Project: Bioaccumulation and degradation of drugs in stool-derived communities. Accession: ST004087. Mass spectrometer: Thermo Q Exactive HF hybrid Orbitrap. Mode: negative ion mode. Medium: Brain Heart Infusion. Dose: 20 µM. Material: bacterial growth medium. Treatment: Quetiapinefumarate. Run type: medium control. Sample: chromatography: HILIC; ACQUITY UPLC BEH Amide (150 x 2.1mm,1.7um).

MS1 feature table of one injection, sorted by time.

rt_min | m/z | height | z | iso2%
1.70 | 421.068 | 1.7e5 | - | -
1.70 | 432.126 | 1.7e5 | - | -
1.70 | 341.040 | 1.6e5 | - | -
1.70 | 66.143 | 1.6e5 | - | -
1.70 | 192.066 | 1.4e5 | - | -
1.70 | 472.103 | 1.4e5 | - | -
1.70 | 347.073 | 1.1e6 | 1 | -
1.70 | 448.158 | 9.5e5 | 1 | -
1.70 | 339.065 | 6.4e5 | - | -
1.70 | 136.028 | 5.9e5 | - | -
1.70 | 405.115 | 4.9e5 | - | -
1.70 | 92.025 | 4.7e5 | - | -
1.70 | 118.040 | 4.5e5 | - | -
1.70 | 381.061 | 4.1e5 | - | -
1.70 | 140.035 | 3.9e5 | - | -
1.70 | 503.200 | 3.8e5 | - | -
1.70 | 493.125 | 2.7e5 | - | -
1.70 | 389.062 | 2.4e5 | - | -
1.70 | 403.077 | 2.3e5 | - | -
1.70 | 437.240 | 2.2e5 | - | -
1.70 | 487.132 | 2.1e5 | - | -
1.70 | 234.956 | 2.1e5 | - | -
1.70 | 517.149 | 1.9e5 | - | -
1.70 | 181.036 | 1.8e5 | - | -
1.70 | 375.116 | 1.8e5 | - | -
1.70 | 467.089 | 1.8e5 | - | -
1.70 | 245.078 | 1.7e5 | - | -
1.70 | 89.265 | 1.5e5 | - | -
1.70 | 267.010 | 1.5e5 | - | -
1.70 | 89.264 | 1.5e5 | - | -
1.70 | 333.018 | 1.4e5 | - | -
1.70 | 317.007 | 1.4e5 | - | -
1.70 | 112.022 | 1.3e5 | - | -
1.71 | 379.101 | 1.1e6 | - | -
1.71 | 518.145 | 7.2e5 | - | -
1.71 | 244.082 | 6.5e5 | 1 | -
1.71 | 322.105 | 6.1e5 | - | -
1.71 | 451.067 | 5.3e5 | - | -
1.71 | 141.019 | 4.1e5 | - | -
1.71 | 509.220 | 3.3e5 | - | -
1.71 | 223.019 | 2.2e5 | - | -
1.71 | 291.083 | 2.0e5 | - | -
1.71 | 344.074 | 2.0e5 | - | -
1.71 | 199.092 | 1.7e5 | - | -
1.71 | 175.061 | 1.6e5 | - | -
1.71 | 572.258 | 1.5e5 | - | -
1.72 | 263.071 | 6.4e5 | - | -
1.72 | 435.119 | 6.1e5 | - | -
1.72 | 260.114 | 5.8e5 | - | -
1.72 | 245.114 | 4.5e5 | - | -
1.72 | 317.978 | 3.0e5 | - | -
1.72 | 349.127 | 2.5e5 | - | -
1.72 | 244.130 | 2.3e5 | - | -
1.72 | 507.141 | 2.2e5 | - | -
1.72 | 173.926 | 2.2e5 | - | -
1.72 | 296.125 | 1.5e5 | - | -
1.72 | 130.992 | 1.4e5 | - | -
1.72 | 61.987 | 8.0e5 | - | -
1.72 | 262.039 | 6.7e5 | - | -
1.72 | 383.132 | 4.9e5 | - | -
1.72 | 354.106 | 4.4e5 | - | -
1.72 | 335.111 | 3.5e5 | - | -
1.72 | 402.128 | 3.1e5 | - | -
1.72 | 488.179 | 3.1e5 | - | -
1.72 | 490.195 | 2.9e5 | - | -
1.72 | 370.100 | 2.8e5 | - | -
1.72 | 292.083 | 2.3e5 | - | -
1.72 | 299.125 | 2.1e5 | - | -
1.72 | 72.992 | 1.8e5 | - | -
1.72 | 208.000 | 1.8e5 | - | -
1.72 | 310.551 | 1.7e5 | - | -
1.72 | 286.141 | 1.3e5 | - | -
1.72 | 220.065 | 1.3e5 | - | -
1.73 | 281.088 | 1.2e6 | 1 | -
1.73 | 201.088 | 7.2e5 | - | -
1.73 | 169.098 | 6.1e5 | - | -
1.73 | 347.111 | 3.4e5 | - | -
1.73 | 103.003 | 3.2e5 | - | -
1.73 | 305.042 | 2.9e5 | - | -
1.73 | 475.159 | 2.1e5 | - | -
1.73 | 313.650 | 1.8e5 | - | -
1.73 | 214.085 | 1.4e5 | - | -
1.73 | 78.274 | 1.4e5 | - | -
1.74 | 188.002 | 1.1e6 | 1 | -
1.74 | 148.043 | 8.4e5 | - | -
1.74 | 191.049 | 8.0e5 | - | -
1.74 | 476.179 | 6.8e5 | - | -
1.74 | 136.991 | 5.5e5 | - | -
1.74 | 216.087 | 3.6e5 | - | -
1.74 | 471.185 | 3.5e5 | - | -
1.74 | 300.157 | 3.3e5 | - | -
1.74 | 540.176 | 3.2e5 | - | -
1.74 | 273.146 | 2.7e5 | - | -
1.74 | 413.168 | 2.1e5 | - | -
1.74 | 328.152 | 1.6e5 | - | -
1.74 | 363.029 | 1.4e5 | - | -
1.74 | 254.045 | 1.3e5 | - | -
1.74 | 78.023 | 8.8e5 | - | -
1.74 | 155.082 | 7.4e5 | - | -
1.74 | 329.135 | 7.3e5 | 1 | -
